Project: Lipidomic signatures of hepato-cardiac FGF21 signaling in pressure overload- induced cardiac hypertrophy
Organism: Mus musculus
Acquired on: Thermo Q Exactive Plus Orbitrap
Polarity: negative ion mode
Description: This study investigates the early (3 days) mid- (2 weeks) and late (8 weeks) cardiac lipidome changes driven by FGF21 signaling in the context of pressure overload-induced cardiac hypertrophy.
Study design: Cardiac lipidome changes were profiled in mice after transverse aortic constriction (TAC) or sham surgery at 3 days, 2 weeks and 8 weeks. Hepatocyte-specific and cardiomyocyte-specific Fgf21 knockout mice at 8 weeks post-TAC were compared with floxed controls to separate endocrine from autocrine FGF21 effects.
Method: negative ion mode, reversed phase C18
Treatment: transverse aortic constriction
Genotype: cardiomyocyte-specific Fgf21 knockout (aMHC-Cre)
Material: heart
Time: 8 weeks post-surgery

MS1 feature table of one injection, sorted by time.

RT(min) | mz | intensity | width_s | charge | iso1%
4.94 | 238.932 | 8.2e4 | 30 | - | -
4.94 | 235.108 | 7.4e4 | 12 | - | -
4.94 | 281.005 | 6.7e4 | 40 | - | -
4.94 | 665.044 | 6.5e4 | 40 | - | -
4.95 | 891.551 | 3.4e5 | 10 | 1 | 53
4.95 | 1022.492 | 2.3e5 | 10 | - | -
4.95 | 942.549 | 1.6e5 | 10 | 1 | 64
4.95 | 583.039 | 7.9e4 | 10 | - | -
4.95 | 451.039 | 7.0e4 | 65 | - | -
4.95 | 166.890 | 6.7e4 | 23 | - | -
4.95 | 661.031 | 6.6e4 | 7 | - | -
4.95 | 533.043 | 6.6e4 | 35 | - | -
4.95 | 689.062 | 6.6e4 | 12 | - | -
4.95 | 315.008 | 6.2e4 | 68 | - | -
4.95 | 417.017 | 6.1e4 | 20 | - | -
4.95 | 653.045 | 6.0e4 | 31 | - | -
4.97 | 561.037 | 1.2e5 | 7 | - | -
4.97 | 415.022 | 1.0e5 | 19 | - | -
4.97 | 701.584 | 8.5e4 | 10 | - | -
4.97 | 258.008 | 8.4e4 | 8 | - | -
4.97 | 597.055 | 7.9e4 | 15 | - | -
4.97 | 365.025 | 7.8e4 | 13 | - | -
4.97 | 340.860 | 7.4e4 | 16 | - | -
4.97 | 437.023 | 7.4e4 | 17 | - | -
4.97 | 675.047 | 6.6e4 | 19 | - | -
4.97 | 295.001 | 6.5e4 | 16 | - | -
4.97 | 399.010 | 6.4e4 | 11 | - | -
4.97 | 727.061 | 5.9e4 | 5 | - | -
4.98 | 725.642 | 2.3e5 | 8 | 1 | 40
4.98 | 262.995 | 1.0e5 | 34 | - | -
4.98 | 465.018 | 1.0e5 | 5 | - | -
4.98 | 161.888 | 8.7e4 | 33 | - | -
4.98 | 605.043 | 8.2e4 | 3 | - | -
4.98 | 162.998 | 7.4e4 | 72 | - | -
4.98 | 909.422 | 7.0e4 | 4 | - | -
4.98 | 557.026 | 6.4e4 | 22 | - | -
4.98 | 300.992 | 6.3e4 | 44 | - | -
4.98 | 617.025 | 5.9e4 | 7 | - | -
4.98 | 174.998 | 5.8e4 | 14 | - | -
4.99 | 790.504 | 1.7e5 | 7 | - | -
4.99 | 323.014 | 1.2e5 | 56 | - | -
4.99 | 273.017 | 1.1e5 | 42 | - | -
4.99 | 283.001 | 9.7e4 | 9 | - | -
4.99 | 487.021 | 7.9e4 | 21 | - | -
4.99 | 521.044 | 7.8e4 | 6 | - | -
4.99 | 289.012 | 7.4e4 | 77 | - | -
4.99 | 565.049 | 6.9e4 | 18 | - | -
4.99 | 209.003 | 6.8e4 | 49 | - | -
4.99 | 401.043 | 6.8e4 | 10 | - | -
4.99 | 852.577 | 6.1e4 | 6 | - | -
4.99 | 481.013 | 6.0e4 | 32 | - | -
5.01 | 497.025 | 7.9e4 | 61 | - | -
5.01 | 421.012 | 7.2e4 | 22 | - | -
5.01 | 513.019 | 6.3e4 | 8 | - | -
5.01 | 601.031 | 6.1e4 | 68 | - | -
5.01 | 232.930 | 5.8e4 | 64 | - | -
5.02 | 742.633 | 7.2e4 | 55 | - | -
5.02 | 429.037 | 6.4e4 | 12 | - | -
5.02 | 298.996 | 6.3e4 | 7 | - | -
5.03 | 762.601 | 2.1e5 | 40 | - | -
5.03 | 341.858 | 8.9e4 | 16 | - | -
5.03 | 369.036 | 7.1e4 | 23 | - | -
5.03 | 369.000 | 7.0e4 | 54 | - | -
5.03 | 178.857 | 6.4e4 | 4 | - | -
5.03 | 296.997 | 5.9e4 | 14 | - | -
5.04 | 815.562 | 7.6e4 | 54 | - | -
5.04 | 399.027 | 5.9e4 | 8 | - | -
5.05 | 246.824 | 3.5e5 | 3 | - | -
5.06 | 806.536 | 1.2e5 | 11 | - | -
5.06 | 351.009 | 8.9e4 | 117 | - | -
5.06 | 909.551 | 8.5e4 | 6 | - | -
5.06 | 230.988 | 7.0e4 | 23 | - | -
5.06 | 276.992 | 6.9e4 | 13 | - | -
5.07 | 719.488 | 1.8e5 | 9 | 1 | 55
5.07 | 359.846 | 8.2e4 | 10 | - | -
5.09 | 217.878 | 7.0e4 | 8 | - | -
5.09 | 358.848 | 6.1e4 | 6 | - | -
5.10 | 244.897 | 3.9e5 | 10 | - | -
5.10 | 245.895 | 3.7e5 | 9 | - | -
5.10 | 333.857 | 2.0e5 | 14 | - | -
5.10 | 183.916 | 1.0e5 | 11 | - | -
5.10 | 182.918 | 9.2e4 | 9 | - | -
5.10 | 226.909 | 7.9e4 | 9 | - | -
5.12 | 243.906 | 1.6e5 | 11 | - | -
5.12 | 198.903 | 1.4e5 | 8 | - | -
5.14 | 818.514 | 7.6e4 | 7 | 1 | 76
5.16 | 201.858 | 3.4e5 | 13 | - | -
5.16 | 765.577 | 1.8e5 | 5 | 1 | 48
5.16 | 198.864 | 1.7e5 | 11 | - | -
5.16 | 895.535 | 1.5e5 | 7 | 1 | 64
5.16 | 212.910 | 1.2e5 | 16 | - | -
5.16 | 178.858 | 1.1e5 | 10 | - | -
5.16 | 228.905 | 8.2e4 | 11 | - | -
5.16 | 226.994 | 8.1e4 | 73 | - | -
5.16 | 985.476 | 6.7e4 | 5 | 1 | 61
5.18 | 258.901 | 1.8e5 | 15 | - | -
5.18 | 216.853 | 1.3e5 | 11 | - | -
5.18 | 878.593 | 8.2e4 | 6 | 1 | 67
5.18 | 356.999 | 6.7e4 | 68 | - | -
5.18 | 240.911 | 6.4e4 | 10 | - | -
5.19 | 242.823 | 2.4e5 | 15 | - | -
5.19 | 335.857 | 1.3e5 | 15 | - | -
5.19 | 200.850 | 1.0e5 | 14 | - | -
5.21 | 244.823 | 3.9e5 | 15 | - | -
5.21 | 240.825 | 3.8e5 | 13 | - | -
5.21 | 326.188 | 2.4e5 | 49 | - | -
5.21 | 334.855 | 2.2e5 | 15 | - | -
5.21 | 832.551 | 1.4e5 | 7 | 1 | 56
5.21 | 1271.748 | 1.3e5 | 5 | 1 | 48
5.21 | 808.515 | 1.1e5 | 6 | 1 | 66
5.21 | 808.551 | 9.3e4 | 13 | 1 | 82
5.21 | 565.049 | 8.6e4 | 4 | - | -
5.21 | 247.824 | 8.3e4 | 12 | - | -
5.21 | 924.577 | 8.1e4 | 4 | - | -
5.21 | 229.009 | 7.5e4 | 88 | - | -
5.21 | 243.953 | 7.5e4 | 10 | - | -
5.21 | 304.866 | 6.9e4 | 14 | - | -
5.21 | 218.129 | 6.7e4 | 9 | - | -
5.22 | 336.856 | 3.1e5 | 14 | 1 | 12
5.22 | 245.824 | 2.2e5 | 15 | - | -
5.22 | 248.826 | 2.1e5 | 14 | - | -
5.22 | 176.858 | 1.1e5 | 10 | - | -
5.22 | 166.086 | 8.0e4 | 51 | - | -
5.22 | 202.856 | 7.6e4 | 12 | - | -
5.22 | 203.877 | 7.2e4 | 13 | - | -
5.23 | 210.848 | 1.5e5 | 6 | - | -
5.23 | 221.129 | 1.2e5 | 72 | - | -
5.23 | 201.879 | 1.1e5 | 5 | - | -
5.23 | 332.856 | 1.0e5 | 16 | - | -
5.23 | 205.877 | 1.0e5 | 10 | - | -
5.23 | 204.878 | 8.6e4 | 20 | - | -
5.23 | 643.040 | 7.9e4 | 7 | - | -
5.23 | 252.990 | 6.9e4 | 21 | - | -
5.23 | 595.023 | 6.6e4 | 13 | - | -
5.23 | 206.988 | 5.9e4 | 17 | - | -
5.25 | 178.858 | 3.7e5 | 6 | - | -
5.25 | 177.859 | 3.4e5 | 7 | - | -
5.25 | 730.619 | 2.7e5 | 9 | - | -
5.25 | 179.859 | 2.4e5 | 7 | - | -
5.25 | 182.860 | 1.8e5 | 7 | - | -
5.25 | 746.612 | 1.8e5 | 9 | - | -
5.25 | 764.524 | 1.6e5 | 5 | 1 | 49
5.25 | 180.855 | 1.6e5 | 6 | - | -
5.25 | 211.849 | 1.5e5 | 5 | - | -
5.25 | 207.878 | 1.5e5 | 10 | - | -
5.25 | 920.440 | 1.4e5 | 9 | 1 | 83
5.25 | 219.113 | 1.4e5 | 41 | - | -
5.25 | 170.986 | 1.3e5 | 117 | - | -
5.25 | 279.172 | 1.2e5 | 33 | - | -
5.25 | 214.846 | 8.3e4 | 11 | - | -
5.25 | 209.880 | 7.7e4 | 17 | - | -
5.25 | 551.033 | 7.6e4 | 46 | - | -
5.25 | 353.024 | 7.6e4 | 60 | - | -
5.25 | 267.006 | 7.5e4 | 39 | - | -
5.25 | 235.000 | 7.3e4 | 84 | - | -
5.25 | 591.047 | 7.0e4 | 10 | - | -
5.25 | 543.047 | 6.9e4 | 32 | - | -
5.25 | 363.029 | 6.6e4 | 7 | - | -
5.25 | 182.986 | 6.6e4 | 77 | - | -
5.25 | 509.044 | 6.5e4 | 15 | - | -
5.25 | 184.858 | 6.4e4 | 7 | - | -
5.25 | 549.037 | 6.2e4 | 41 | - | -
5.25 | 336.993 | 6.1e4 | 26 | - | -
5.25 | 659.036 | 5.8e4 | 13 | - | -
5.26 | 961.390 | 3.7e5 | 6 | - | -
5.26 | 174.860 | 3.4e5 | 7 | - | -
5.26 | 212.849 | 2.7e5 | 7 | - | -
5.26 | 958.390 | 2.6e5 | 5 | 1 | 56
5.26 | 209.849 | 2.0e5 | 6 | - | -
5.26 | 854.496 | 1.7e5 | 7 | 1 | 56
5.26 | 206.850 | 1.7e5 | 6 | - | -
5.26 | 176.858 | 1.7e5 | 4 | - | -
5.26 | 182.856 | 1.4e5 | 7 | - | -
5.26 | 790.504 | 1.4e5 | 9 | 1 | 62
5.26 | 208.848 | 1.3e5 | 4 | - | -
5.26 | 150.888 | 1.2e5 | 8 | - | -
5.26 | 405.018 | 1.0e5 | 22 | - | -
5.26 | 527.035 | 9.8e4 | 12 | - | -
5.26 | 211.846 | 9.5e4 | 5 | - | -
5.26 | 399.010 | 8.3e4 | 11 | - | -
5.26 | 474.286 | 8.1e4 | 17 | - | -
5.26 | 701.585 | 7.2e4 | 10 | - | -
5.26 | 265.011 | 7.2e4 | 74 | - | -
5.26 | 463.023 | 6.7e4 | 25 | - | -
5.26 | 559.041 | 6.4e4 | 30 | - | -
5.28 | 934.440 | 2.0e5 | 9 | - | -
5.28 | 902.428 | 1.3e5 | 5 | 1 | 89
5.28 | 179.856 | 1.2e5 | 9 | - | -
5.28 | 214.851 | 1.1e5 | 7 | - | -
5.28 | 349.013 | 9.6e4 | 11 | - | -
5.28 | 710.650 | 7.7e4 | 9 | - | -
5.28 | 611.034 | 7.1e4 | 78 | - | -
5.28 | 483.046 | 6.9e4 | 18 | - | -
5.28 | 445.012 | 6.2e4 | 20 | - | -
5.28 | 637.049 | 6.1e4 | 19 | - | -
5.28 | 623.054 | 6.1e4 | 36 | - | -
5.28 | 525.056 | 5.9e4 | 31 | - | -
5.28 | 884.440 | 5.9e4 | 4 | - | -
5.28 | 361.012 | 5.9e4 | 13 | - | -
5.30 | 731.622 | 8.0e4 | 10 | - | -
5.30 | 513.019 | 7.7e4 | 15 | - | -
5.30 | 541.031 | 7.4e4 | 24 | - | -
5.30 | 515.015 | 7.0e4 | 33 | - | -
5.30 | 617.026 | 6.7e4 | 14 | - | -
5.30 | 154.991 | 6.6e4 | 71 | - | -
5.30 | 883.535 | 4.0e5 | 8 | - | -
5.30 | 999.492 | 1.1e5 | 9 | 1 | 51
5.30 | 188.997 | 9.1e4 | 16 | - | -
5.30 | 511.040 | 8.4e4 | 31 | - | -
5.30 | 469.030 | 8.3e4 | 66 | - | -
5.30 | 401.006 | 7.9e4 | 41 | - | -
5.30 | 547.021 | 7.6e4 | 49 | - | -
5.30 | 485.025 | 7.0e4 | 14 | - | -
5.30 | 545.026 | 6.9e4 | 47 | - | -
5.30 | 455.014 | 6.1e4 | 31 | - | -
5.32 | 795.519 | 1.3e5 | 9 | 1 | 46
5.32 | 867.552 | 1.2e5 | 8 | 1 | 40
5.32 | 964.538 | 1.1e5 | 8 | 1 | 60
5.32 | 423.008 | 7.8e4 | 67 | - | -
5.32 | 998.492 | 6.7e4 | 10 | - | -
5.33 | 744.498 | 1.9e5 | 8 | - | -
5.33 | 834.567 | 1.7e5 | 12 | 1 | 57
5.33 | 192.988 | 1.0e5 | 86 | - | -
5.33 | 341.004 | 9.4e4 | 58 | - | -
5.33 | 333.018 | 8.2e4 | 68 | - | -
5.33 | 501.036 | 7.8e4 | 38 | - | -
5.33 | 305.023 | 7.2e4 | 88 | - | -
5.33 | 271.001 | 6.6e4 | 7 | - | -
5.33 | 791.525 | 6.0e4 | 6 | - | -
5.35 | 839.619 | 1.6e5 | 52 | - | -
5.35 | 186.113 | 1.5e5 | 88 | - | -
5.35 | 257.005 | 7.3e4 | 38 | - | -
5.35 | 235.145 | 7.2e4 | 31 | - | -
5.35 | 319.002 | 6.4e4 | 29 | - | -
5.35 | 264.991 | 5.9e4 | 9 | - | -
5.36 | 759.567 | 9.4e4 | 9 | - | -
5.36 | 747.610 | 6.2e4 | 27 | - | -
5.38 | 365.025 | 6.6e4 | 14 | - | -
5.39 | 859.535 | 2.3e5 | 7 | - | -
5.39 | 242.823 | 2.1e5 | 10 | - | -
5.39 | 845.599 | 9.9e4 | 30 | - | -
5.39 | 339.008 | 8.4e4 | 31 | - | -
5.39 | 437.023 | 8.0e4 | 30 | - | -
5.39 | 686.478 | 7.9e4 | 5 | - | -
5.39 | 823.625 | 7.3e4 | 36 | - | -
5.39 | 215.845 | 6.0e4 | 7 | - | -
5.40 | 778.569 | 1.9e5 | 6 | 1 | 47
5.40 | 333.857 | 1.6e5 | 7 | - | -
5.40 | 217.878 | 1.0e5 | 6 | - | -
5.40 | 202.856 | 8.1e4 | 7 | - | -
5.40 | 509.024 | 6.0e4 | 30 | - | -
5.42 | 244.897 | 2.9e5 | 6 | - | -
5.42 | 198.903 | 1.1e5 | 6 | - | -
5.42 | 795.560 | 6.8e4 | 5 | - | -
5.43 | 199.850 | 4.0e5 | 6 | - | -
5.43 | 258.901 | 2.0e5 | 7 | - | -
5.43 | 330.857 | 1.6e5 | 8 | - | -
5.43 | 243.906 | 1.6e5 | 7 | - | -
5.43 | 892.547 | 1.2e5 | 4 | - | -
5.43 | 848.546 | 1.1e5 | 6 | - | -
5.43 | 228.905 | 7.7e4 | 31 | - | -
5.43 | 274.896 | 7.1e4 | 6 | - | -
5.43 | 732.565 | 6.9e4 | 4 | - | -
5.44 | 243.824 | 3.6e5 | 9 | - | -
5.44 | 336.856 | 3.0e5 | 8 | - | -
5.44 | 845.429 | 2.4e5 | 6 | 1 | 49
5.44 | 245.824 | 2.0e5 | 8 | - | -
5.44 | 216.853 | 1.5e5 | 7 | - | -
5.44 | 198.864 | 1.2e5 | 8 | - | -
5.44 | 784.514 | 8.0e4 | 10 | - | -
5.44 | 240.911 | 7.3e4 | 6 | - | -
5.44 | 848.427 | 7.2e4 | 5 | - | -
5.44 | 231.005 | 6.0e4 | 25 | - | -
5.45 | 840.622 | 8.9e4 | 49 | - | -
5.45 | 212.997 | 7.3e4 | 26 | - | -
5.45 | 625.050 | 6.3e4 | 25 | - | -
5.45 | 391.002 | 5.9e4 | 25 | - | -
5.47 | 790.540 | 2.4e5 | 7 | 1 | 57
5.47 | 156.065 | 7.3e4 | 77 | - | -
5.47 | 160.973 | 6.7e4 | 32 | - | -
5.48 | 342.856 | 1.1e5 | 22 | - | -
5.49 | 230.988 | 7.6e4 | 25 | - | -
5.49 | 269.002 | 6.5e4 | 13 | - | -
5.49 | 207.004 | 6.1e4 | 83 | - | -
5.51 | 975.491 | 2.0e5 | 9 | - | -
5.51 | 941.542 | 1.1e5 | 10 | - | -
5.52 | 766.541 | 1.9e5 | 9 | 1 | 47
5.52 | 843.552 | 1.7e5 | 9 | 1 | 55
5.52 | 763.604 | 1.2e5 | 26 | - | -
5.52 | 341.858 | 9.3e4 | 21 | - | -
5.52 | 163.912 | 7.1e4 | 4 | - | -
5.52 | 817.537 | 6.4e4 | 11 | - | -
5.52 | 409.031 | 6.1e4 | 6 | - | -
5.53 | 974.492 | 1.6e5 | 8 | - | -
5.53 | 762.529 | 6.2e4 | 7 | - | -
5.53 | 481.030 | 5.9e4 | 19 | - | -
5.54 | 940.539 | 1.6e5 | 8 | - | -
5.54 | 866.535 | 1.4e5 | 7 | 1 | 45
5.54 | 746.608 | 1.1e5 | 17 | - | -
5.54 | 773.525 | 9.2e4 | 10 | - | -
5.54 | 894.549 | 9.0e4 | 10 | 1 | 45
5.54 | 836.524 | 7.3e4 | 4 | - | -
5.54 | 212.997 | 6.6e4 | 11 | - | -
5.55 | 816.533 | 8.4e4 | 8 | - | -
5.55 | 159.055 | 7.5e4 | 20 | - | -
5.57 | 976.492 | 1.2e5 | 8 | - | -
5.57 | 885.551 | 1.1e5 | 7 | 1 | 52
5.58 | 712.493 | 3.0e5 | 6 | - | -
5.58 | 796.515 | 1.8e5 | 9 | 1 | 51
5.58 | 808.515 | 1.0e5 | 11 | 1 | 52
5.58 | 720.499 | 9.9e4 | 6 | - | -
5.59 | 1068.670 | 1.0e5 | 4 | - | -
5.59 | 363.009 | 6.2e4 | 13 | - | -
5.64 | 832.551 | 1.2e5 | 9 | 1 | 46
5.65 | 336.856 | 3.9e5 | 11 | - | -
5.65 | 911.439 | 1.1e5 | 5 | 1 | 55
5.65 | 179.859 | 8.5e4 | 12 | - | -
5.65 | 862.434 | 6.8e4 | 7 | - | -
5.67 | 216.853 | 1.4e5 | 12 | - | -
5.67 | 304.866 | 9.1e4 | 11 | - | -
5.67 | 359.846 | 8.3e4 | 13 | - | -
5.67 | 302.865 | 7.1e4 | 9 | - | -
5.67 | 204.878 | 7.0e4 | 11 | - | -
5.67 | 401.006 | 6.8e4 | 9 | - | -
5.68 | 335.857 | 1.6e5 | 12 | - | -
5.68 | 200.850 | 1.4e5 | 11 | - | -
5.68 | 332.856 | 1.4e5 | 12 | - | -
5.68 | 215.845 | 7.4e4 | 11 | - | -
5.68 | 787.540 | 7.2e4 | 5 | - | -
5.68 | 878.583 | 7.1e4 | 9 | - | -
5.68 | 201.879 | 6.7e4 | 11 | - | -
5.70 | 242.823 | 2.9e5 | 11 | - | -
5.70 | 248.826 | 2.7e5 | 12 | - | -
5.70 | 258.901 | 2.2e5 | 12 | - | -
5.70 | 330.858 | 1.9e5 | 11 | - | -
5.70 | 773.535 | 1.5e5 | 8 | - | -
5.70 | 217.878 | 1.5e5 | 10 | - | -
5.70 | 227.907 | 1.2e5 | 11 | - | -
5.70 | 207.878 | 1.1e5 | 11 | - | -
5.70 | 202.856 | 9.2e4 | 12 | - | -
5.70 | 204.989 | 7.9e4 | 72 | - | -
5.70 | 197.856 | 7.5e4 | 10 | - | -
5.70 | 222.999 | 7.5e4 | 47 | - | -
5.70 | 301.866 | 6.1e4 | 9 | - | -
5.70 | 353.201 | 6.0e4 | 10 | - | -
5.71 | 172.097 | 3.6e5 | 26 | - | -
5.71 | 201.858 | 3.2e5 | 12 | - | -
5.71 | 333.857 | 2.6e5 | 11 | - | -
5.71 | 822.530 | 2.3e5 | 9 | 1 | 62
5.71 | 243.906 | 1.7e5 | 12 | - | -
5.71 | 183.916 | 1.4e5 | 11 | - | -
5.71 | 926.593 | 1.3e5 | 7 | 1 | 81
5.71 | 247.824 | 9.7e4 | 10 | - | -
5.71 | 226.909 | 7.9e4 | 15 | - | -
5.71 | 171.884 | 7.4e4 | 10 | - | -
5.71 | 182.856 | 6.1e4 | 11 | - | -
5.71 | 218.129 | 6.0e4 | 30 | - | -
5.72 | 843.593 | 3.9e5 | 41 | 1 | 63
5.72 | 334.856 | 2.5e5 | 11 | - | -
5.72 | 198.903 | 2.2e5 | 10 | - | -
5.72 | 861.586 | 2.1e5 | 8 | 1 | 29
5.72 | 198.864 | 1.7e5 | 12 | - | -
5.72 | 1179.738 | 1.1e5 | 5 | 1 | 59
5.72 | 240.911 | 8.9e4 | 10 | - | -
5.72 | 491.342 | 8.5e4 | 5 | - | -
5.74 | 847.535 | 3.2e5 | 6 | 1 | 60
5.74 | 338.858 | 1.7e5 | 10 | - | -
5.74 | 161.912 | 8.5e4 | 13 | - | -
5.74 | 937.453 | 7.4e4 | 5 | - | -
5.74 | 327.181 | 6.9e4 | 50 | - | -
5.74 | 449.023 | 6.5e4 | 7 | - | -
5.74 | 182.918 | 6.2e4 | 8 | - | -
5.74 | 274.896 | 6.1e4 | 11 | - | -
5.74 | 264.991 | 5.9e4 | 10 | - | -
5.76 | 820.551 | 3.1e5 | 6 | 1 | 58
5.76 | 810.566 | 5.9e4 | 7 | - | -
5.77 | 866.593 | 2.0e5 | 6 | 1 | 55
5.77 | 355.020 | 1.2e5 | 53 | - | -
5.77 | 902.592 | 1.1e5 | 8 | 1 | 46
5.77 | 212.997 | 6.7e4 | 8 | - | -
5.77 | 369.036 | 6.2e4 | 30 | - | -
5.78 | 537.329 | 1.4e5 | 5 | - | -
5.78 | 307.002 | 7.1e4 | 11 | - | -
5.78 | 230.988 | 6.9e4 | 4 | - | -
5.78 | 321.018 | 6.0e4 | 9 | - | -
5.80 | 180.988 | 9.3e4 | 88 | - | -
5.80 | 455.014 | 7.9e4 | 9 | - | -
5.80 | 235.930 | 6.7e4 | 31 | - | -
5.80 | 196.878 | 6.5e4 | 22 | - | -
5.80 | 425.026 | 6.1e4 | 10 | - | -
5.82 | 234.929 | 1.2e5 | 29 | - | -
5.83 | 999.491 | 3.2e5 | 18 | 1 | 65
5.83 | 687.546 | 2.9e5 | 10 | - | -
5.83 | 733.503 | 2.5e5 | 14 | - | -
5.83 | 243.077 | 1.4e5 | 28 | - | -
5.83 | 206.972 | 1.0e5 | 6 | - | -
5.85 | 220.877 | 4.0e5 | 13 | - | -
5.85 | 157.884 | 3.8e5 | 12 | - | -
5.85 | 687.533 | 3.3e5 | 4 | - | -
5.85 | 206.942 | 3.0e5 | 47 | - | -
